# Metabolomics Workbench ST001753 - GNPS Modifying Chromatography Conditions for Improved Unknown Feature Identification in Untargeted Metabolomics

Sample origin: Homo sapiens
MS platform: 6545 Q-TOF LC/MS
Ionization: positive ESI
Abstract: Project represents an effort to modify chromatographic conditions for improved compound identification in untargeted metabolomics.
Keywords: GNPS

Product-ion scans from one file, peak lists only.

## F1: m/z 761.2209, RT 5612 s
125.058 <91> 184.073 <1000> 185.075 <88> 222.079 <76> 282.049 <126> 283.046 <81> 356.068 <100> 356.087 <70> 506.104 <111> 761.213 <146>

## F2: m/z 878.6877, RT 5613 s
56.051 <55> 86.095 <51> 184.072 <863> 185.076 <249> 186.080 <143> 547.418 <45> 810.584 <40> 811.659 <240> 837.673 <42> 878.685 <1000>

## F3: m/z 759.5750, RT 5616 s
184.072 <1000> 185.074 <123> 340.290 <218> 367.316 <112> 416.038 <92> 420.318 <101> 421.322 <126> 618.585 <129> 618.612 <99> 759.578 <504>

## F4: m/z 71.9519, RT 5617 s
42.034 <1000> 43.040 <245> 44.050 <41> 48.201 <217> 56.050 <482> 57.058 <531>

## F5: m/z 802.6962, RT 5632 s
184.073 <1000> 185.076 <135> 802.688 <307>

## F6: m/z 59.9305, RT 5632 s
44.050 <155> 44.149 <24> 45.059 <129> 59.931 <1000>

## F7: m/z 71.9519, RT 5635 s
42.035 <1000> 56.049 <573> 56.408 <43> 70.064 <221> 71.954 <617>

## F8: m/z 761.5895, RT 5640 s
58.038 <114> 184.072 <1000> 185.072 <68> 186.072 <65> 283.267 <75> 497.345 <113> 529.398 <74> 620.605 <123> 621.615 <76> 761.592 <468>

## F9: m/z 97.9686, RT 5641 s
55.934 <182> 56.942 <1000> 69.935 <212> 80.050 <426> 80.086 <28>

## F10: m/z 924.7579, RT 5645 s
121.100 <447> 263.236 <420> 493.385 <1000> 533.414 <399> 577.512 <903> 578.519 <464> 589.483 <392> 595.470 <385> 597.478 <621> 871.729 <527>

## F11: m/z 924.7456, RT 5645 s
493.384 <1000> 494.390 <330> 507.406 <318> 533.415 <499> 534.419 <260> 577.518 <921> 609.444 <288> 615.485 <267> 871.736 <327> 889.677 <313>

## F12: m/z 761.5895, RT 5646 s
81.069 <146> 90.976 <49> 100.111 <156> 114.065 <55> 139.033 <81> 184.073 <1000> 185.076 <158> 215.176 <80> 744.639 <64> 761.586 <996>

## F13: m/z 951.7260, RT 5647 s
137.129 <50> 493.387 <119> 494.393 <49> 601.520 <44> 604.536 <53> 616.498 <67> 634.508 <41> 774.627 <43> 898.756 <76> 951.721 <1000>

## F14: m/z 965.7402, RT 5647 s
60.081 <55> 143.027 <41> 389.222 <30> 515.144 <34> 606.553 <39> 825.655 <42> 898.669 <122> 919.456 <47> 933.664 <49> 965.738 <1000>

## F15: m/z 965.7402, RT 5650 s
46.065 <52> 107.084 <44> 267.064 <44> 339.193 <50> 446.299 <42> 606.544 <79> 898.658 <159> 898.720 <40> 934.605 <51> 965.738 <1000>

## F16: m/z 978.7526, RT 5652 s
473.327 <42> 574.457 <46> 599.504 <53> 601.517 <92> 625.500 <47> 661.489 <51> 753.568 <56> 771.585 <44> 911.642 <50> 978.742 <1000>

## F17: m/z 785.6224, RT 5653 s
60.081 <27> 86.096 <35> 184.073 <1000> 185.075 <49> 337.272 <282> 338.274 <165> 448.355 <89> 449.357 <77> 725.471 <28> 785.611 <248>

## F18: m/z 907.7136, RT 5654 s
74.097 <646> 109.063 <688> 284.017 <899> 575.487 <703> 598.479 <774> 605.421 <721> 651.469 <789> 694.620 <650> 839.692 <670> 878.672 <1000>

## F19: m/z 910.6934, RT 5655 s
46.066 <159> 121.063 <204> 133.091 <165> 482.322 <1000> 483.316 <167> 533.242 <157> 587.326 <183> 635.467 <157> 658.363 <162> 775.641 <207>

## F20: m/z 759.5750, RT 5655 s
98.983 <27> 166.063 <31> 184.072 <1000> 185.075 <117> 503.366 <46> 603.525 <22> 759.572 <447>

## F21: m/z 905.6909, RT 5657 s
98.984 <39> 184.073 <106> 185.074 <58> 186.077 <68> 283.021 <43> 646.476 <39> 778.609 <85> 837.678 <487> 838.681 <119> 905.689 <1000>

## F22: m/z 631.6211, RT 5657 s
97.102 <164> 123.115 <150> 147.114 <183> 161.130 <234> 176.150 <172> 262.251 <491> 263.124 <156> 347.333 <155> 613.608 <204> 631.620 <1000>

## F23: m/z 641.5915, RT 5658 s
43.054 <40> 95.085 <27> 109.101 <25> 267.266 <36> 339.288 <326> 340.291 <393> 341.304 <439> 342.308 <449> 606.552 <1000> 607.558 <104>

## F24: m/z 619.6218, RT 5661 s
252.269 <109> 253.271 <86> 264.267 <1000> 265.271 <852> 266.277 <53> 282.278 <239> 283.278 <112> 589.615 <54> 601.610 <169> 619.622 <655>

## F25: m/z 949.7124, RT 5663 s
282.189 <58> 313.275 <61> 493.391 <58> 494.400 <57> 533.416 <100> 577.516 <60> 603.532 <105> 615.489 <121> 773.618 <65> 949.709 <1000>

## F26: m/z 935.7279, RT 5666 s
276.199 <131> 359.219 <158> 365.958 <51> 493.386 <107> 599.495 <58> 613.481 <60> 640.483 <101> 882.775 <65> 903.678 <54> 935.725 <1000>

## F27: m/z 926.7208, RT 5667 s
111.077 <755> 136.119 <1000> 184.074 <602> 449.266 <581> 549.490 <387> 613.464 <345> 649.519 <439> 867.610 <816> 873.686 <365> 891.702 <688>

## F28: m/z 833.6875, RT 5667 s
85.097 <164> 184.071 <1000> 185.075 <332> 386.263 <80> 597.497 <169> 599.046 <93> 632.623 <245> 779.611 <132> 798.668 <183> 828.494 <105>

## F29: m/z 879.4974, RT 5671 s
184.074 <1000> 265.272 <93> 313.265 <48> 462.243 <242> 601.258 <94> 633.383 <72> 636.395 <40> 859.660 <36> 861.639 <45> 879.501 <324>

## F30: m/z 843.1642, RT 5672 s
86.095 <60> 184.071 <1000> 185.074 <91> 407.229 <47> 526.344 <78> 526.841 <137> 527.344 <87> 527.843 <58> 632.629 <59> 843.157 <605>

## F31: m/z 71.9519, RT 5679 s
40.083 <26> 42.034 <1000> 42.351 <46> 44.014 <77> 44.051 <514> 44.213 <56> 56.050 <212> 71.951 <484>

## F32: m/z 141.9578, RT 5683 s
52.948 <88> 55.935 <114> 56.942 <1000> 57.933 <66> 67.935 <601> 72.937 <153> 83.931 <110> 85.945 <145> 97.970 <80> 100.932 <60>

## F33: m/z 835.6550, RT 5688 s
86.097 <33> 109.101 <25> 137.131 <21> 146.980 <25> 184.076 <58> 575.499 <1000> 576.503 <188> 695.638 <24> 776.594 <86> 835.656 <401>

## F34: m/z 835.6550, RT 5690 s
71.088 <30> 81.068 <41> 85.101 <71> 184.073 <92> 337.267 <32> 575.500 <1000> 576.500 <209> 653.601 <31> 776.586 <94> 835.652 <652>

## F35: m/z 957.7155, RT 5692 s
140.047 <40> 145.065 <35> 341.205 <52> 576.506 <46> 653.541 <34> 839.822 <52> 911.623 <225> 912.624 <56> 925.601 <46> 957.717 <1000>

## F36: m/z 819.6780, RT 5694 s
56.051 <75> 184.073 <1000> 185.073 <111> 186.079 <125> 215.085 <53> 366.107 <45> 517.418 <48> 760.532 <41> 785.661 <44> 808.582 <34>

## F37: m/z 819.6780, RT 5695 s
71.072 <53> 184.072 <1000> 185.078 <317> 187.078 <82> 194.999 <60> 285.225 <71> 522.390 <50> 537.403 <72> 626.515 <58> 819.666 <882>

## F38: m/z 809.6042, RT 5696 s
163.108 <79> 184.071 <622> 226.949 <115> 319.219 <64> 403.319 <69> 624.505 <92> 626.524 <95> 750.503 <129> 750.559 <101> 809.611 <1000>

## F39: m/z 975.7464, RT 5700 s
69.072 <608> 71.085 <576> 211.167 <1000> 302.215 <534> 518.378 <446> 603.530 <757> 604.524 <423> 633.625 <429> 651.408 <508> 922.744 <500>

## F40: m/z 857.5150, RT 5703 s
184.073 <252> 185.074 <59> 283.018 <500> 506.887 <26> 575.500 <74> 597.481 <31> 726.544 <25> 822.672 <41> 837.689 <52> 857.515 <1000>

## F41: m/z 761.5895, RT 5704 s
124.998 <58> 184.072 <1000> 185.075 <496> 186.079 <72> 257.227 <55> 277.214 <149> 283.046 <103> 467.409 <83> 614.615 <51> 761.588 <432>

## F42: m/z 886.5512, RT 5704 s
46.065 <91> 339.287 <81> 340.286 <74> 361.264 <47> 604.529 <52> 625.518 <179> 626.522 <1000> 627.529 <81> 671.496 <50> 676.447 <65>

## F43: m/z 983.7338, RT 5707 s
46.065 <231> 145.064 <87> 226.948 <74> 464.938 <100> 574.445 <61> 644.531 <45> 717.615 <63> 775.384 <44> 937.646 <57> 983.729 <1000>

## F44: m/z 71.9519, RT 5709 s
42.034 <903> 42.517 <102> 44.050 <1000> 56.048 <127> 57.057 <485> 70.064 <27> 71.952 <418>

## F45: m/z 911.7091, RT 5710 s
95.084 <486> 601.515 <421> 603.527 <1000> 630.490 <611> 631.481 <524> 651.531 <374> 652.538 <634> 655.496 <416> 900.686 <496> 902.088 <364>

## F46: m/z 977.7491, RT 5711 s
342.013 <142> 531.284 <91> 560.425 <91> 600.506 <208> 626.529 <103> 864.625 <227> 867.634 <89> 931.821 <127> 942.740 <154> 977.736 <1000>

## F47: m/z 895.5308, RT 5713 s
86.097 <165> 184.074 <246> 283.017 <306> 327.287 <115> 625.270 <88> 626.515 <67> 635.499 <66> 674.337 <64> 880.703 <65> 895.530 <1000>

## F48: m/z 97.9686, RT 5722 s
55.936 <252> 56.943 <1000>

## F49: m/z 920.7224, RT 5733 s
177.162 <174> 184.072 <1000> 185.075 <170> 293.208 <378> 489.351 <166> 492.341 <228> 549.479 <293> 575.502 <380> 577.520 <342> 852.698 <327>

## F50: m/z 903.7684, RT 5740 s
86.097 <83> 184.072 <1000> 203.178 <32> 601.517 <31> 602.518 <175> 603.532 <76> 604.537 <156> 605.545 <39> 606.549 <109> 627.530 <155>

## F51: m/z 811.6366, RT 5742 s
95.086 <87> 184.071 <1000> 185.073 <50> 206.015 <91> 231.207 <44> 474.366 <81> 493.412 <52> 551.500 <54> 727.469 <181> 811.627 <475>

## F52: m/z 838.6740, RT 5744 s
86.095 <102> 184.072 <174> 267.112 <80> 362.782 <115> 507.403 <94> 543.437 <111> 577.516 <127> 578.519 <625> 779.612 <270> 838.673 <1000>

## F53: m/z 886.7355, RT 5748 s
269.220 <59> 283.017 <224> 284.021 <57> 341.304 <191> 395.307 <31> 595.475 <36> 626.520 <95> 627.454 <36> 627.535 <1000> 851.703 <123>

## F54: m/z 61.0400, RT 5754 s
44.013 <1000> 44.410 <186>

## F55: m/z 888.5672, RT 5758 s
46.065 <64> 91.054 <41> 269.220 <47> 270.228 <50> 341.305 <206> 342.300 <53> 396.316 <64> 627.531 <220> 628.536 <1000> 629.547 <39>

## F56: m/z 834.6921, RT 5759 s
46.065 <419> 184.072 <744> 403.197 <328> 521.458 <583> 522.455 <418> 524.466 <331> 543.433 <662> 545.461 <369> 599.501 <322> 799.678 <1000>

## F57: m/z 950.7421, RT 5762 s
83.060 <147> 90.093 <195> 275.199 <107> 501.345 <129> 573.484 <156> 575.480 <190> 627.428 <109> 862.676 <108> 915.710 <141> 950.728 <1000>

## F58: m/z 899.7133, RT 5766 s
184.071 <219> 293.212 <203> 325.000 <472> 573.485 <325> 603.459 <173> 629.476 <488> 841.599 <203> 865.689 <155> 883.699 <142> 899.706 <1000>

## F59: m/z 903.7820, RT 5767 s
184.072 <1000> 575.497 <163> 576.503 <141> 601.517 <92> 602.522 <104> 603.531 <153> 604.539 <171> 606.552 <156> 627.534 <578> 844.626 <98>

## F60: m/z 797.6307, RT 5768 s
64.978 <72> 87.099 <59> 175.145 <74> 184.072 <279> 186.081 <66> 221.113 <92> 279.228 <65> 285.217 <103> 478.361 <62> 797.626 <1000>

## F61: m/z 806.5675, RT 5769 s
184.073 <1000> 185.076 <205> 206.019 <244> 509.426 <170> 519.435 <126> 535.432 <189> 623.504 <174> 714.574 <182> 721.472 <375> 806.561 <945>

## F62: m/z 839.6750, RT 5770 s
104.108 <49> 117.067 <39> 184.072 <103> 277.210 <36> 357.238 <57> 367.324 <51> 611.456 <29> 703.543 <24> 754.490 <50> 839.670 <1000>

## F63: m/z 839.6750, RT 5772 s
74.096 <57> 128.028 <53> 184.073 <135> 206.018 <47> 436.295 <79> 507.400 <75> 691.440 <52> 698.631 <63> 780.611 <40> 839.670 <1000>

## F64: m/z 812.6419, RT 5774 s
179.141 <36> 184.072 <1000> 185.072 <55> 337.274 <227> 391.393 <37> 476.383 <120> 495.429 <48> 671.613 <54> 671.640 <49> 727.464 <53>

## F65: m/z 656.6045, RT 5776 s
57.069 <54> 71.049 <69> 85.102 <48> 123.116 <45> 355.277 <71> 383.314 <1000> 384.316 <100> 411.347 <60> 439.377 <62> 551.501 <340>

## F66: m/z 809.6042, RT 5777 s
86.059 <75> 146.982 <121> 184.071 <1000> 467.409 <44> 495.436 <41> 626.514 <118> 667.513 <73> 750.510 <171> 750.560 <79> 809.610 <582>

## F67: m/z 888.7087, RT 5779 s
46.066 <359> 157.099 <48> 269.228 <67> 283.013 <63> 341.304 <117> 342.307 <114> 627.534 <190> 628.536 <1000> 629.543 <136> 829.609 <41>

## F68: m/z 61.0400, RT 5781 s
43.018 <540> 44.014 <1000> 44.050 <250> 61.039 <156>

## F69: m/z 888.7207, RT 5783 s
46.066 <462> 81.068 <39> 283.228 <34> 341.305 <136> 342.307 <153> 584.322 <73> 627.532 <212> 628.535 <1000> 629.540 <141> 829.601 <42>

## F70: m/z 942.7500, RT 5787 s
100.112 <1000> 341.302 <70> 359.164 <116> 360.166 <197> 361.158 <78> 577.509 <73> 760.618 <114> 883.606 <129> 901.676 <78> 907.742 <67>

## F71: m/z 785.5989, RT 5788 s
46.066 <28> 81.069 <24> 86.060 <57> 184.073 <1000> 185.076 <38> 356.225 <32> 601.511 <33> 602.517 <23> 683.494 <28> 785.598 <198>

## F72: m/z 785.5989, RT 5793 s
85.100 <42> 86.059 <69> 86.097 <46> 104.104 <37> 161.132 <36> 184.072 <1000> 185.076 <106> 512.427 <43> 671.599 <65> 785.592 <361>

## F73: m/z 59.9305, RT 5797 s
43.018 <129> 44.050 <677> 45.057 <152> 59.931 <1000>

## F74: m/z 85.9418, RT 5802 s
40.970 <143> 41.040 <642> 43.018 <1000> 43.044 <32> 56.051 <833> 56.082 <32> 57.935 <468>

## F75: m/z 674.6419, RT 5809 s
133.101 <38> 184.069 <65> 186.150 <21> 212.095 <33> 369.345 <23> 430.370 <15> 463.178 <68> 527.945 <29> 664.592 <38> 674.640 <1000>

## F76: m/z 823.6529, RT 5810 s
165.091 <80> 184.072 <101> 221.113 <67> 493.398 <54> 523.467 <105> 541.382 <58> 602.506 <67> 710.424 <64> 764.601 <53> 823.641 <1000>

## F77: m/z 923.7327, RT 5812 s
226.950 <156> 284.205 <94> 346.273 <112> 499.372 <96> 578.518 <204> 608.471 <99> 609.441 <95> 889.688 <98> 907.697 <122> 923.719 <1000>

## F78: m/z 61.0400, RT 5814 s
44.014 <1000> 44.040 <40> 45.053 <693> 61.039 <777>

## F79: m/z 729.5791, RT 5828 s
81.069 <49> 184.072 <144> 265.125 <39> 294.213 <46> 361.232 <61> 362.232 <72> 662.554 <43> 670.440 <38> 710.983 <43> 729.580 <1000>

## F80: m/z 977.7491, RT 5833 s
90.090 <78> 189.128 <98> 263.237 <68> 440.340 <99> 600.504 <70> 627.537 <98> 817.621 <63> 909.527 <130> 943.745 <141> 977.738 <1000>

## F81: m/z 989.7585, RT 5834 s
69.034 <68> 121.049 <54> 123.115 <61> 284.191 <62> 387.177 <71> 576.503 <46> 578.525 <53> 967.469 <58> 980.440 <55> 989.750 <1000>

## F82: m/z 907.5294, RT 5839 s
184.073 <687> 185.075 <99> 283.019 <89> 286.988 <53> 333.202 <35> 597.481 <42> 598.481 <50> 612.467 <48> 647.495 <36> 907.528 <1000>

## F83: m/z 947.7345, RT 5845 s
46.069 <128> 201.088 <105> 314.266 <50> 577.520 <94> 597.496 <59> 605.526 <67> 605.554 <100> 879.696 <73> 909.835 <63> 947.721 <1000>

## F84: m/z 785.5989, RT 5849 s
98.983 <29> 122.102 <51> 124.998 <76> 165.082 <52> 184.072 <1000> 185.078 <112> 367.077 <40> 541.854 <29> 602.503 <40> 785.592 <215>

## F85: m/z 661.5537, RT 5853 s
173.095 <385> 265.274 <58> 279.284 <73> 292.295 <105> 293.301 <108> 381.312 <1000> 382.318 <206> 492.999 <52> 609.072 <64> 661.549 <211>

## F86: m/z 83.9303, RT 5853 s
41.038 <708> 42.035 <390> 51.941 <1000> 55.936 <22>

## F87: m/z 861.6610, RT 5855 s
259.207 <157> 260.209 <124> 545.440 <81> 550.489 <107> 599.506 <81> 601.514 <68> 826.699 <427> 827.709 <103> 853.555 <68> 861.659 <1000>

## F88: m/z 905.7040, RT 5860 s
184.073 <459> 577.518 <87> 578.524 <91> 587.461 <55> 588.471 <58> 627.536 <120> 628.533 <667> 629.541 <84> 632.484 <67> 905.691 <1000>

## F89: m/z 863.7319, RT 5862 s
261.219 <278> 262.219 <92> 545.450 <104> 546.450 <166> 549.484 <73> 550.487 <66> 600.500 <111> 603.534 <1000> 604.537 <155> 828.712 <335>

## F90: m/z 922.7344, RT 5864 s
60.081 <93> 184.074 <504> 201.155 <122> 292.210 <89> 299.254 <95> 561.490 <137> 587.519 <94> 631.476 <137> 642.218 <94> 922.722 <1000>

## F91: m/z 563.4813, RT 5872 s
71.087 <366> 81.069 <334> 261.180 <286> 271.200 <354> 313.286 <324> 323.238 <239> 355.259 <314> 437.337 <278> 481.698 <252> 563.482 <1000>

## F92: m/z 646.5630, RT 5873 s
161.131 <212> 175.147 <229> 279.224 <338> 280.228 <510> 325.300 <160> 368.341 <197> 369.348 <402> 370.350 <318> 371.349 <300> 646.558 <1000>

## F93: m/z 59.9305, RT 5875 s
43.018 <99> 44.050 <1000> 45.058 <130> 45.092 <51> 57.937 <22> 59.931 <634>

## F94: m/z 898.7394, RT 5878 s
107.083 <542> 162.097 <575> 184.073 <885> 324.997 <438> 420.885 <469> 523.476 <639> 561.484 <1000> 577.515 <497> 863.722 <756> 864.705 <404>

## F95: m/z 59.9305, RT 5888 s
44.050 <1000> 45.058 <98> 59.931 <897>

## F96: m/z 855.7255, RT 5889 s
101.115 <86> 125.130 <75> 184.072 <1000> 241.192 <72> 353.317 <60> 403.380 <76> 529.379 <51> 549.466 <51> 599.484 <85> 855.721 <802>

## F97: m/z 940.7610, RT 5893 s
46.066 <1000> 100.110 <102> 229.119 <38> 276.206 <34> 496.170 <35> 636.225 <33> 707.072 <40> 779.430 <53> 877.721 <48> 905.731 <66>

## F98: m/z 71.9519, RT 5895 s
42.034 <158> 43.055 <557> 44.050 <1000> 44.070 <30> 44.198 <50> 55.053 <44> 55.934 <125> 57.389 <40> 70.066 <438> 71.950 <79>

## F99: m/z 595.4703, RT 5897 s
165.009 <620> 191.177 <315> 199.109 <372> 205.192 <210> 330.891 <180> 391.837 <263> 475.268 <194> 512.793 <343> 546.057 <260> 595.469 <1000>

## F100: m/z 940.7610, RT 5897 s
46.066 <1000> 317.190 <42> 343.224 <52> 662.420 <41> 689.582 <36> 779.427 <66> 811.648 <40> 905.735 <57> 921.624 <69> 940.754 <600>
